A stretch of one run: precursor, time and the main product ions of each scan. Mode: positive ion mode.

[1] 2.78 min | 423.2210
259.102 ... 100, 423.217 ... 30, 260.107 ... 25, 321.045 ... 17, 215.075 ... 16, 227.053 ... 11, 156.999 ... 8, 298.165 ... 8, 93.071 ... 7, 119.051 ... 6, 243.112 ... 6, 337.232 ... 6, 407.223 ... 6, 105.071 ... 5

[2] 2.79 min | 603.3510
380.226 ... 100, 288.163 ... 27, 381.228 ... 19, 603.352 ... 19, 204.105 ... 14, 511.285 ... 11, 330.172 ... 6, 378.247 ... 6, 585.344 ... 6, 289.167 ... 3, 422.240 ... 3, 382.236 ... 3, 512.298 ... 3, 493.273 ... 2

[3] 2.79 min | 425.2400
425.237 ... 100, 259.103 ... 69, 350.717 ... 21, 212.076 ... 16, 134.065 ... 10, 303.884 ... 10, 216.080 ... 9, 277.152 ... 9, 315.157 ... 9, 149.065 ... 8, 195.181 ... 8, 84.081 ... 8, 260.096 ... 8, 207.139 ... 7

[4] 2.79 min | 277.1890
179.111 ... 100, 235.175 ... 93, 236.178 ... 19, 133.915 ... 16, 131.090 ... 12, 219.141 ... 10, 157.104 ... 9, 217.165 ... 9, 129.074 ... 9, 159.084 ... 7, 132.909 ... 7, 163.082 ... 7, 91.057 ... 7, 130.083 ... 6

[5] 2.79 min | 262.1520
246.119 ... 100, 247.125 ... 33, 262.151 ... 25, 187.103 ... 17, 232.100 ... 15, 203.136 ... 14, 186.096 ... 13, 188.110 ... 6, 248.125 ... 6, 147.068 ... 5, 145.067 ... 5, 91.057 ... 5, 172.081 ... 4, 118.070 ... 3

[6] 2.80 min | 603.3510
380.228 ... 100, 288.165 ... 24, 381.228 ... 19, 603.349 ... 17, 511.290 ... 10, 204.106 ... 8, 330.175 ... 7, 585.344 ... 6, 422.242 ... 6, 289.163 ... 5, 378.253 ... 4, 164.113 ... 3, 382.237 ... 3, 512.291 ... 3

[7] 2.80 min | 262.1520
246.119 ... 100, 247.124 ... 32, 262.153 ... 30, 203.134 ... 27, 232.103 ... 17, 186.096 ... 16, 91.058 ... 12, 146.067 ... 12, 187.105 ... 10, 146.099 ... 8, 248.131 ... 6, 173.086 ... 6, 117.075 ... 5, 233.093 ... 4

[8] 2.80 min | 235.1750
110.076 ... 100, 83.063 ... 52, 70.073 ... 21, 92.058 ... 20, 81.048 ... 14, 141.075 ... 13, 162.113 ... 13, 82.037 ... 13, 132.909 ... 12, 121.084 ... 12, 121.048 ... 11, 81.076 ... 10, 115.058 ... 10, 104.963 ... 10

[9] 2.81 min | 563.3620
182.122 ... 100, 143.090 ... 68, 105.073 ... 66, 181.105 ... 60, 251.148 ... 59, 145.103 ... 57, 136.116 ... 56, 174.095 ... 49, 155.090 ... 48, 223.155 ... 48, 209.139 ... 47, 195.120 ... 46, 91.057 ... 45, 129.074 ... 41

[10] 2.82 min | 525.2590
407.228 ... 100, 408.231 ... 21, 363.205 ... 17, 364.202 ... 8, 105.072 ... 5, 91.057 ... 4, 117.073 ... 4, 241.083 ... 4, 129.071 ... 4, 409.239 ... 4, 116.048 ... 3, 131.086 ... 3, 121.069 ... 3, 218.017 ... 3

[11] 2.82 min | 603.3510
380.228 ... 100, 288.164 ... 31, 381.233 ... 24, 204.104 ... 15, 603.354 ... 14, 511.287 ... 10, 422.242 ... 6, 378.251 ... 6, 512.289 ... 5, 585.336 ... 4, 330.179 ... 4, 289.164 ... 3, 164.112 ... 2, 286.188 ... 2

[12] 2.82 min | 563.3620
251.147 ... 100, 145.105 ... 80, 136.117 ... 73, 157.107 ... 72, 105.074 ... 70, 223.155 ... 69, 91.057 ... 69, 181.105 ... 66, 131.090 ... 65, 129.073 ... 65, 209.138 ... 62, 143.091 ... 59, 214.127 ... 58, 182.123 ... 57

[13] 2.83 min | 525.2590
407.228 ... 100, 363.202 ... 28, 408.229 ... 26, 155.091 ... 6, 141.074 ... 6, 93.075 ... 5, 218.097 ... 4, 117.075 ... 4, 91.058 ... 4, 105.076 ... 4, 213.092 ... 3, 145.071 ... 3, 364.218 ... 3, 364.198 ... 3

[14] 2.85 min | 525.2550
407.228 ... 100, 408.227 ... 43, 363.199 ... 27, 217.126 ... 11, 105.075 ... 9, 109.024 ... 6, 117.073 ... 5, 241.094 ... 5, 364.180 ... 4, 121.104 ... 4, 129.074 ... 4, 163.087 ... 4, 107.054 ... 3, 81.072 ... 3

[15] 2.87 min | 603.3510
380.226 ... 100, 288.164 ... 31, 381.229 ... 19, 603.355 ... 14, 204.104 ... 10, 511.286 ... 9, 330.175 ... 9, 289.172 ... 8, 286.183 ... 7, 382.238 ... 5, 512.297 ... 5, 352.224 ... 4, 586.338 ... 4, 143.091 ... 4

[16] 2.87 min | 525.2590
407.227 ... 100, 408.234 ... 26, 363.199 ... 12, 241.091 ... 6, 409.229 ... 5, 93.074 ... 4, 91.055 ... 3, 217.126 ... 3, 153.067 ... 3, 105.071 ... 2, 119.053 ... 2

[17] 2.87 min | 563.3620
182.122 ... 100, 145.105 ... 71, 181.105 ... 66, 131.089 ... 63, 143.090 ... 59, 295.034 ... 58, 171.123 ... 57, 119.091 ... 51, 209.140 ... 51, 167.092 ... 48, 105.072 ... 46, 136.114 ... 45, 94.066 ... 45, 129.072 ... 44

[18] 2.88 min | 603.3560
380.226 ... 100, 288.165 ... 43, 603.354 ... 18, 204.105 ... 15, 422.235 ... 12, 381.228 ... 11, 511.285 ... 11, 378.244 ... 7, 136.119 ... 7, 110.075 ... 6, 270.146 ... 6, 143.090 ... 6, 205.110 ... 5, 186.091 ... 5

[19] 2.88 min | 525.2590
407.229 ... 100, 408.231 ... 22, 363.206 ... 14, 91.058 ... 4, 105.073 ... 4, 217.127 ... 4, 129.072 ... 4, 241.089 ... 3, 107.053 ... 3, 117.072 ... 3, 167.093 ... 3, 93.074 ... 2, 213.100 ... 2

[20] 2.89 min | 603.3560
380.228 ... 100, 288.163 ... 48, 603.349 ... 29, 381.232 ... 24, 511.291 ... 17, 204.104 ... 12, 208.102 ... 7, 382.242 ... 7, 585.352 ... 7, 105.077 ... 7, 422.243 ... 6, 352.224 ... 5, 396.255 ... 4, 102.070 ... 4

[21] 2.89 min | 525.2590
407.227 ... 100, 408.231 ... 22, 363.204 ... 12, 117.076 ... 7, 155.089 ... 6, 409.237 ... 6, 91.059 ... 6, 364.210 ... 5, 105.072 ... 4, 93.072 ... 4, 241.088 ... 3, 389.213 ... 3, 213.096 ... 3, 217.124 ... 2

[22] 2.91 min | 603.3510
380.229 ... 100, 288.165 ... 21, 603.343 ... 21, 381.233 ... 20, 204.106 ... 14, 382.244 ... 14, 289.166 ... 11, 511.298 ... 8, 585.344 ... 6, 145.110 ... 5, 512.281 ... 5, 378.241 ... 4, 246.122 ... 4, 330.170 ... 4

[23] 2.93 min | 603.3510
380.230 ... 100, 382.247 ... 38, 204.105 ... 22, 381.228 ... 21, 288.156 ... 11, 425.261 ... 10, 424.256 ... 8, 288.193 ... 7, 422.263 ... 7, 289.166 ... 7, 235.130 ... 6, 377.232 ... 6, 603.351 ... 5, 565.227 ... 5

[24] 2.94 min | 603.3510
380.229 ... 100, 382.244 ... 59, 288.164 ... 53, 204.109 ... 23, 381.231 ... 22, 110.071 ... 10, 587.347 ... 9, 378.256 ... 9, 383.255 ... 8, 289.166 ... 8, 172.077 ... 8, 374.204 ... 7, 559.361 ... 7, 323.752 ... 7

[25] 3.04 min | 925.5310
925.530 ... 100

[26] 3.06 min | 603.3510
380.228 ... 100, 288.168 ... 22, 381.234 ... 19, 603.354 ... 18, 382.246 ... 14, 204.104 ... 10, 132.048 ... 7, 131.080 ... 6, 289.167 ... 6, 330.172 ... 5, 378.262 ... 5, 491.298 ... 5, 511.299 ... 4, 145.065 ... 4

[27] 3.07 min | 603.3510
380.227 ... 100, 204.105 ... 26, 381.231 ... 25, 288.164 ... 21, 511.284 ... 12, 378.241 ... 9, 585.343 ... 8, 132.045 ... 8, 159.102 ... 7, 379.248 ... 6, 287.182 ... 6, 573.973 ... 6, 289.172 ... 6, 330.169 ... 6

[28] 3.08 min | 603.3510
380.228 ... 100, 381.230 ... 32, 288.167 ... 29, 204.105 ... 19, 330.177 ... 15, 378.245 ... 11, 382.243 ... 11, 512.283 ... 10, 172.080 ... 10, 422.233 ... 9, 511.289 ... 8, 364.184 ... 8, 244.086 ... 7, 380.294 ... 6

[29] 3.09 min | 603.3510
380.229 ... 100, 288.168 ... 28, 381.232 ... 23, 511.291 ... 13, 204.105 ... 10, 330.177 ... 10, 585.347 ... 8, 284.168 ... 7, 378.248 ... 6, 404.223 ... 6, 203.102 ... 5, 208.096 ... 5, 512.284 ... 4, 289.176 ... 4

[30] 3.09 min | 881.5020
881.498 ... 100, 881.584 ... 1

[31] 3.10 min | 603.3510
380.228 ... 100, 288.163 ... 24, 381.232 ... 18, 603.354 ... 17, 204.105 ... 15, 511.291 ... 11, 330.171 ... 9, 378.245 ... 6, 422.241 ... 6, 382.237 ... 5, 186.078 ... 4, 467.290 ... 4, 141.104 ... 3, 493.289 ... 3

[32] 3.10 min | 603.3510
380.227 ... 100, 288.165 ... 32, 381.234 ... 21, 603.352 ... 19, 204.103 ... 13, 511.291 ... 10, 289.171 ... 8, 330.171 ... 7, 422.246 ... 7, 381.217 ... 6, 586.349 ... 4, 432.206 ... 3, 559.359 ... 3, 286.186 ... 3

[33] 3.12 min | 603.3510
380.229 ... 100, 288.165 ... 30, 381.229 ... 19, 603.355 ... 17, 511.285 ... 8, 204.106 ... 8, 330.176 ... 6, 289.168 ... 6, 382.240 ... 5, 378.247 ... 5, 270.159 ... 5, 304.183 ... 4, 585.339 ... 4, 311.174 ... 3

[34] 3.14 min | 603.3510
380.227 ... 100, 288.163 ... 29, 381.232 ... 19, 603.354 ... 17, 511.286 ... 14, 204.106 ... 13, 378.251 ... 11, 289.175 ... 8, 585.338 ... 8, 284.167 ... 6, 145.105 ... 5, 422.241 ... 5, 286.186 ... 4, 468.252 ... 4

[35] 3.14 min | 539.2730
421.245 ... 100, 422.248 ... 35, 377.211 ... 14, 213.097 ... 9, 231.141 ... 7, 241.091 ... 7, 105.072 ... 6, 91.059 ... 6, 141.064 ... 4, 232.141 ... 3, 77.042 ... 3, 288.177 ... 3, 135.119 ... 3, 131.082 ... 3

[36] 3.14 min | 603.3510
380.230 ... 100, 288.164 ... 37, 381.235 ... 27, 603.359 ... 19, 204.107 ... 13, 511.295 ... 9, 194.121 ... 9, 289.170 ... 8, 422.232 ... 8, 330.174 ... 7, 378.249 ... 6, 121.069 ... 5, 586.338 ... 5, 326.180 ... 4

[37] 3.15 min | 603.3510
380.228 ... 100, 288.164 ... 40, 381.230 ... 21, 603.355 ... 19, 204.107 ... 18, 382.253 ... 9, 378.243 ... 8, 330.171 ... 8, 382.219 ... 8, 585.348 ... 7, 511.288 ... 7, 559.354 ... 7, 146.064 ... 6, 246.115 ... 6

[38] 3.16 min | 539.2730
421.243 ... 100, 422.244 ... 25, 231.143 ... 13, 377.216 ... 13, 241.092 ... 9, 213.094 ... 5, 117.075 ... 5, 155.091 ... 5, 136.067 ... 4, 129.079 ... 4, 242.090 ... 4, 167.086 ... 4, 183.111 ... 3, 403.234 ... 3

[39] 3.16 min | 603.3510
380.228 ... 100, 288.163 ... 31, 603.348 ... 18, 381.231 ... 18, 204.107 ... 17, 382.247 ... 7, 585.336 ... 6, 172.086 ... 6, 378.255 ... 6, 132.043 ... 6, 286.183 ... 5, 91.057 ... 5, 434.246 ... 5, 214.111 ... 4

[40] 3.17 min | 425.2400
259.100 ... 100, 425.236 ... 92, 231.140 ... 20, 347.796 ... 19, 241.088 ... 16, 321.064 ... 16, 235.129 ... 12, 147.046 ... 11, 217.144 ... 10, 231.104 ... 9, 407.221 ... 9, 205.091 ... 9, 314.193 ... 8, 86.991 ... 8

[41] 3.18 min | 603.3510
380.229 ... 100, 288.165 ... 22, 511.277 ... 15, 603.348 ... 15, 381.227 ... 13, 204.106 ... 12, 376.242 ... 12, 382.237 ... 12, 513.290 ... 9, 266.164 ... 9, 121.068 ... 7, 467.303 ... 7, 205.104 ... 6, 330.180 ... 5

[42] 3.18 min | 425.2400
425.238 ... 100, 259.100 ... 75, 259.137 ... 19, 67.051 ... 10, 147.048 ... 10, 313.186 ... 10, 231.139 ... 9, 300.172 ... 8, 167.978 ... 8, 314.190 ... 7, 217.126 ... 7, 321.057 ... 7, 364.332 ... 7, 366.836 ... 7

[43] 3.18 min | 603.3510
380.227 ... 100, 288.163 ... 60, 204.104 ... 35, 381.226 ... 34, 511.280 ... 22, 603.359 ... 19, 303.129 ... 12, 330.172 ... 12, 512.295 ... 12, 382.235 ... 11, 246.121 ... 11, 256.140 ... 10, 235.141 ... 9, 575.362 ... 9

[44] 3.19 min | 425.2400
425.239 ... 100, 259.100 ... 71, 260.107 ... 12, 231.144 ... 11, 313.187 ... 10, 259.142 ... 10, 301.182 ... 9, 300.178 ... 8, 205.088 ... 6, 260.154 ... 6, 147.045 ... 5, 105.033 ... 5, 307.117 ... 4, 231.109 ... 4

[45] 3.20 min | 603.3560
380.227 ... 100, 288.167 ... 51, 381.228 ... 32, 378.251 ... 18, 527.730 ... 11, 511.286 ... 11, 204.106 ... 8, 269.713 ... 7, 239.166 ... 7, 504.197 ... 7, 353.202 ... 7, 284.174 ... 6, 289.163 ... 6, 332.204 ... 6

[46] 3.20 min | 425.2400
425.241 ... 100, 259.101 ... 64, 205.093 ... 15, 259.139 ... 12, 260.104 ... 11, 313.181 ... 8, 163.077 ... 8, 231.143 ... 7, 300.183 ... 7, 231.100 ... 5, 149.067 ... 5, 314.185 ... 4, 105.034 ... 4, 321.070 ... 4

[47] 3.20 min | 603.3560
380.228 ... 100, 288.161 ... 32, 331.167 ... 23, 511.292 ... 11, 390.120 ... 10, 158.060 ... 10, 204.110 ... 9, 205.095 ... 8, 256.160 ... 8, 287.194 ... 8, 512.273 ... 8, 381.239 ... 8, 291.076 ... 7, 236.122 ... 7

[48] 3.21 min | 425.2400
425.237 ... 100, 259.100 ... 59, 205.090 ... 10, 217.124 ... 7, 313.184 ... 6, 260.104 ... 6, 300.179 ... 6, 259.138 ... 5, 245.159 ... 5, 231.140 ... 4, 163.079 ... 4, 191.111 ... 3, 314.190 ... 3, 301.181 ... 3

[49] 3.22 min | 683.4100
121.069 ... 100, 105.074 ... 98, 89.064 ... 27, 91.058 ... 16, 133.091 ... 15, 103.059 ... 15, 147.088 ... 14, 329.142 ... 11, 119.092 ... 8, 131.090 ... 8, 106.076 ... 7, 122.073 ... 6, 93.074 ... 5, 108.052 ... 5

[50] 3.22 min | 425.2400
425.240 ... 100, 259.100 ... 62, 313.187 ... 9, 260.106 ... 7, 217.126 ... 6, 231.144 ... 5, 147.047 ... 4, 235.133 ... 4, 231.105 ... 3, 231.121 ... 3, 261.092 ... 3, 259.135 ... 3, 300.180 ... 3, 205.093 ... 3

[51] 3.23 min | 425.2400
425.239 ... 100, 259.100 ... 67, 260.105 ... 11, 231.143 ... 7, 259.135 ... 7, 300.175 ... 7, 205.091 ... 5, 231.106 ... 5, 217.124 ... 4, 313.178 ... 4, 314.191 ... 4, 149.064 ... 4, 313.194 ... 3, 133.063 ... 3

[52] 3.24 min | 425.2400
425.240 ... 100, 259.102 ... 74, 260.104 ... 14, 313.186 ... 11, 259.135 ... 10, 205.088 ... 8, 217.126 ... 6, 231.141 ... 6, 149.064 ... 5, 241.088 ... 4, 124.054 ... 4, 363.236 ... 4, 105.036 ... 4, 163.041 ... 3

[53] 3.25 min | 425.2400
425.238 ... 100, 259.102 ... 65, 259.137 ... 12, 313.187 ... 11, 300.176 ... 11, 205.087 ... 9, 260.103 ... 6, 301.180 ... 6, 231.141 ... 4, 407.228 ... 4, 347.828 ... 3, 215.149 ... 3, 217.123 ... 3, 206.089 ... 3

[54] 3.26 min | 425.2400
425.240 ... 100, 259.102 ... 93, 260.103 ... 13, 259.133 ... 10, 231.104 ... 8, 301.183 ... 8, 163.078 ... 7, 217.126 ... 6, 231.145 ... 6, 407.226 ... 6, 150.067 ... 6, 205.090 ... 6, 300.180 ... 5, 313.173 ... 5

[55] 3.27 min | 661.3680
661.370 ... 100, 243.124 ... 1, 419.234 ... 1, 155.072 ... 1, 199.101 ... 1, 331.178 ... 1, 171.065 ... 1, 435.233 ... 1, 127.035 ... 1, 111.045 ... 1

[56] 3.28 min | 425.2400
259.098 ... 100, 425.239 ... 91, 260.104 ... 23, 116.058 ... 16, 259.141 ... 16, 287.073 ... 12, 124.061 ... 10, 178.100 ... 9, 209.010 ... 9, 204.104 ... 8, 279.011 ... 8, 253.166 ... 7, 217.115 ... 7, 264.976 ... 7

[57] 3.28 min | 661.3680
661.369 ... 100, 199.102 ... 1, 419.229 ... 1, 463.257 ... 1, 375.209 ... 1

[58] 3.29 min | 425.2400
425.238 ... 100, 259.101 ... 53, 347.821 ... 26, 321.049 ... 20, 260.108 ... 14, 259.136 ... 13, 181.117 ... 11, 261.107 ... 11, 301.176 ... 11, 329.180 ... 11, 91.058 ... 9, 238.987 ... 8, 159.070 ... 8, 205.092 ... 8

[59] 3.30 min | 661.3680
661.369 ... 100, 435.232 ... 1, 243.129 ... 1, 214.126 ... 1, 287.146 ... 1, 419.232 ... 1, 171.067 ... 1, 156.082 ... 1, 331.173 ... 1, 638.381 ... 1, 186.095 ... 1, 134.070 ... 1, 168.102 ... 1, 315.178 ... 1

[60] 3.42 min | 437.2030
437.200 ... 100, 121.069 ... 13, 199.099 ... 7, 363.162 ... 5, 376.281 ... 5, 206.113 ... 5, 237.123 ... 5, 119.049 ... 4, 122.087 ... 3, 319.153 ... 3, 351.741 ... 3, 103.055 ... 3, 164.159 ... 3, 142.079 ... 3

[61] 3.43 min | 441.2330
441.233 ... 100, 347.821 ... 15, 111.044 ... 15, 95.049 ... 7, 127.039 ... 6, 142.087 ... 5, 167.084 ... 4, 98.069 ... 4, 191.989 ... 4, 271.986 ... 4, 325.177 ... 4, 114.064 ... 4, 185.141 ... 4, 345.843 ... 3

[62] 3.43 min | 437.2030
437.201 ... 100, 115.054 ... 9, 149.124 ... 8, 77.041 ... 7, 259.109 ... 6, 336.168 ... 6, 88.077 ... 5, 123.117 ... 5, 152.083 ... 5, 234.081 ... 5, 121.005 ... 4, 268.260 ... 4, 121.070 ... 4, 214.055 ... 4

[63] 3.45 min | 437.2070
437.205 ... 100, 121.074 ... 15, 304.137 ... 14, 91.056 ... 13, 110.074 ... 11, 105.070 ... 10, 153.111 ... 6, 212.245 ... 6, 238.938 ... 6, 175.010 ... 6, 188.141 ... 6, 276.074 ... 5, 366.310 ... 5, 93.072 ... 5

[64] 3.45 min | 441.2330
441.237 ... 100, 161.092 ... 17, 348.831 ... 14, 347.823 ... 13, 211.100 ... 12, 199.096 ... 12, 324.172 ... 11, 182.094 ... 8, 187.098 ... 8, 129.061 ... 7, 269.142 ... 7, 161.132 ... 7, 385.175 ... 7, 193.102 ... 6

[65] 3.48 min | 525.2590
407.228 ... 100, 408.231 ... 32, 217.120 ... 19, 241.087 ... 8, 133.107 ... 7, 129.079 ... 6, 165.076 ... 6, 163.037 ... 5, 243.149 ... 5, 122.076 ... 5, 199.158 ... 5, 141.074 ... 4, 188.113 ... 4, 161.094 ... 4

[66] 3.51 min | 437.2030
437.206 ... 100, 303.125 ... 20, 278.056 ... 9, 304.119 ... 8, 133.086 ... 6, 130.073 ... 5, 362.050 ... 5, 84.085 ... 5, 258.141 ... 5, 407.186 ... 5, 147.051 ... 5, 328.805 ... 4, 103.058 ... 4, 287.914 ... 4

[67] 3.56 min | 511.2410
407.229 ... 100, 408.233 ... 32, 217.129 ... 19, 241.089 ... 13, 155.092 ... 8, 129.077 ... 8, 105.072 ... 8, 123.089 ... 6, 127.059 ... 4, 91.056 ... 4, 93.071 ... 4, 117.070 ... 4, 141.076 ... 3, 238.135 ... 3

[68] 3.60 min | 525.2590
407.229 ... 100, 408.239 ... 17, 241.089 ... 14, 105.071 ... 14, 409.235 ... 5, 164.094 ... 4, 128.069 ... 4, 155.085 ... 4, 81.073 ... 4, 191.093 ... 4, 109.109 ... 3, 213.097 ... 3, 131.096 ... 3, 243.132 ... 3

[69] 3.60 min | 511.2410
407.229 ... 100, 408.234 ... 23, 217.123 ... 12, 241.090 ... 5, 128.067 ... 5, 105.071 ... 5, 129.074 ... 4, 133.104 ... 3, 141.076 ... 3, 117.071 ... 3, 119.089 ... 3, 165.075 ... 2, 103.057 ... 2, 91.058 ... 2

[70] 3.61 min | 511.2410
407.229 ... 100, 408.233 ... 29, 217.122 ... 11, 129.073 ... 11, 241.090 ... 7, 95.089 ... 7, 117.066 ... 5, 105.072 ... 5, 213.092 ... 4, 155.094 ... 4, 165.074 ... 3, 145.104 ... 3, 409.231 ... 3, 109.071 ... 2

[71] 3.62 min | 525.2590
407.229 ... 100, 408.234 ... 17, 241.089 ... 17, 261.041 ... 8, 131.093 ... 8, 212.067 ... 7, 329.185 ... 7, 444.348 ... 6, 143.082 ... 6, 443.821 ... 6, 227.015 ... 6, 262.006 ... 6, 425.815 ... 6, 408.763 ... 5

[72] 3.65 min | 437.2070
437.201 ... 100, 303.123 ... 10, 219.212 ... 7, 215.109 ... 6, 224.145 ... 6, 279.213 ... 6, 238.123 ... 5, 238.959 ... 4, 210.895 ... 3, 149.074 ... 3, 259.104 ... 3, 325.280 ... 3, 226.115 ... 3, 251.159 ... 3

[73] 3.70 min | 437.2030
437.201 ... 100, 303.122 ... 12, 109.036 ... 10, 291.090 ... 9, 302.109 ... 6, 396.297 ... 6, 132.090 ... 6, 145.106 ... 6, 312.973 ... 5, 249.145 ... 5, 270.125 ... 5, 144.047 ... 5, 258.909 ... 5, 303.151 ... 5

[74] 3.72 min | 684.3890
281.171 ... 100, 184.118 ... 32, 282.174 ... 20, 229.157 ... 16, 70.070 ... 8, 290.285 ... 6, 185.119 ... 6, 462.277 ... 4, 309.165 ... 3, 456.243 ... 3, 428.238 ... 3, 574.338 ... 3, 182.105 ... 2, 281.249 ... 2

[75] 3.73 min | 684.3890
281.172 ... 100, 184.118 ... 53, 282.172 ... 19, 229.161 ... 16, 428.246 ... 11, 309.170 ... 10, 456.234 ... 7, 185.121 ... 6, 184.218 ... 5, 310.166 ... 3, 429.249 ... 3, 84.081 ... 3, 573.344 ... 3, 514.927 ... 2

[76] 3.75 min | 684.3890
281.171 ... 100, 184.118 ... 54, 282.176 ... 16, 229.160 ... 8, 70.067 ... 5, 185.113 ... 5, 428.246 ... 4, 309.172 ... 4, 349.182 ... 3, 457.257 ... 3, 212.118 ... 3, 185.125 ... 3, 200.116 ... 2, 434.226 ... 2

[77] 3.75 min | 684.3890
281.170 ... 100, 184.118 ... 53, 229.161 ... 23, 282.178 ... 19, 309.165 ... 10, 456.248 ... 8, 70.070 ... 6, 230.154 ... 6, 185.119 ... 6, 456.225 ... 4, 183.167 ... 4, 428.239 ... 3, 265.131 ... 3, 528.762 ... 3

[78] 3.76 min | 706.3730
593.284 ... 100, 706.375 ... 46, 496.228 ... 34, 594.282 ... 26, 450.226 ... 17, 349.164 ... 12, 517.353 ... 9, 497.244 ... 8, 495.258 ... 5, 304.155 ... 3, 660.371 ... 3, 595.293 ... 3, 461.289 ... 3, 252.094 ... 3

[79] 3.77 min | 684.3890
281.171 ... 100, 184.116 ... 59, 282.174 ... 16, 229.163 ... 10, 428.236 ... 9, 456.231 ... 6, 212.152 ... 4, 196.076 ... 4, 283.181 ... 4, 230.154 ... 3, 185.114 ... 3, 573.339 ... 3, 70.072 ... 3, 481.185 ... 2

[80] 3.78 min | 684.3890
281.172 ... 100, 184.118 ... 74, 229.163 ... 18, 282.174 ... 17, 185.120 ... 14, 309.165 ... 12, 456.240 ... 11, 282.243 ... 5, 70.068 ... 4, 184.153 ... 3, 231.169 ... 3, 230.171 ... 3, 310.173 ... 3, 387.444 ... 3

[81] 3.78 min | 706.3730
593.287 ... 100, 496.230 ... 67, 706.371 ... 44, 594.289 ... 31, 450.230 ... 19, 497.233 ... 8, 349.171 ... 7, 592.303 ... 7, 478.214 ... 5, 436.252 ... 5, 286.153 ... 4, 451.237 ... 4, 478.269 ... 4, 661.356 ... 4

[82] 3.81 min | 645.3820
290.160 ... 100, 389.235 ... 50, 229.162 ... 28, 184.117 ... 27, 291.164 ... 22, 390.240 ... 15, 107.059 ... 12, 107.049 ... 8, 230.168 ... 8, 70.070 ... 8, 170.098 ... 7, 185.121 ... 7, 364.307 ... 4, 288.147 ... 4

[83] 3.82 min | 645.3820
290.163 ... 100, 389.234 ... 68, 184.117 ... 34, 229.158 ... 28, 291.165 ... 16, 107.053 ... 9, 170.106 ... 7, 172.123 ... 7, 185.115 ... 6, 70.069 ... 6, 230.162 ... 6, 377.198 ... 6, 276.134 ... 5, 112.076 ... 4

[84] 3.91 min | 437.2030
224.089 ... 100, 309.026 ... 100, 275.269 ... 69, 68.948 ... 66, 178.085 ... 64, 245.114 ... 52, 246.058 ... 52, 187.013 ... 48, 303.107 ... 45, 424.121 ... 45, 130.098 ... 44, 179.079 ... 44, 301.210 ... 44, 106.070 ... 41

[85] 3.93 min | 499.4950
242.255 ... 100, 88.079 ... 62, 243.259 ... 13, 212.241 ... 9, 242.169 ... 9, 140.150 ... 7, 184.080 ... 6, 74.068 ... 5, 302.164 ... 5, 156.085 ... 4, 265.070 ... 4, 203.130 ... 4, 226.177 ... 4, 487.169 ... 4

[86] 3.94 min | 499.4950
242.250 ... 100, 88.080 ... 58, 243.255 ... 31, 210.129 ... 17, 267.225 ... 15, 232.107 ... 10, 345.881 ... 8, 407.786 ... 7, 398.044 ... 7, 244.255 ... 7, 83.090 ... 6, 230.258 ... 6, 257.101 ... 6, 254.169 ... 5

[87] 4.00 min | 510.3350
114.094 ... 100, 299.268 ... 26, 226.109 ... 8, 86.098 ... 7, 115.097 ... 7, 457.804 ... 7, 236.251 ... 6, 283.046 ... 6, 99.071 ... 6, 93.072 ... 5, 132.079 ... 5, 97.104 ... 5, 162.996 ... 5, 137.140 ... 4

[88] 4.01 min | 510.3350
114.095 ... 100, 299.267 ... 32, 86.101 ... 13, 89.062 ... 13, 69.070 ... 12, 91.053 ... 11, 95.090 ... 10, 409.790 ... 9, 107.091 ... 8, 273.148 ... 7, 456.800 ... 7, 149.122 ... 6, 300.264 ... 5, 165.096 ... 5

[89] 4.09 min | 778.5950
778.596 ... 100, 760.587 ... 55, 250.137 ... 32, 232.124 ... 25, 761.591 ... 24, 274.136 ... 20, 214.115 ... 20, 742.583 ... 11, 743.567 ... 11, 292.149 ... 7, 196.106 ... 6, 275.139 ... 5, 142.092 ... 4, 138.093 ... 4

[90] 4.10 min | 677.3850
677.386 ... 100, 515.329 ... 49, 516.335 ... 5, 389.725 ... 5, 446.861 ... 2, 517.343 ... 1, 517.316 ... 1, 661.421 ... 1, 478.065 ... 1, 123.045 ... 1

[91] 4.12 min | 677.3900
677.382 ... 100, 515.332 ... 50, 516.333 ... 12, 422.143 ... 3, 347.110 ... 2, 517.344 ... 2, 480.265 ... 2, 146.100 ... 2, 347.082 ... 2, 394.869 ... 2, 259.106 ... 2, 383.236 ... 2, 121.087 ... 2, 287.170 ... 2

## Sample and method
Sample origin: Bacillus velezensis and Burkholderia glumae
Mass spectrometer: Xevo G2 Q-Tof
Preparation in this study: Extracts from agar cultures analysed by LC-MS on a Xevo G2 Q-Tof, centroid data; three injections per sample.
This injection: treatment: co-culture with B. glumae; setting: interaction zone
Project: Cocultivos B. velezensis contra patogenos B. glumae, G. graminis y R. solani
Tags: coculture
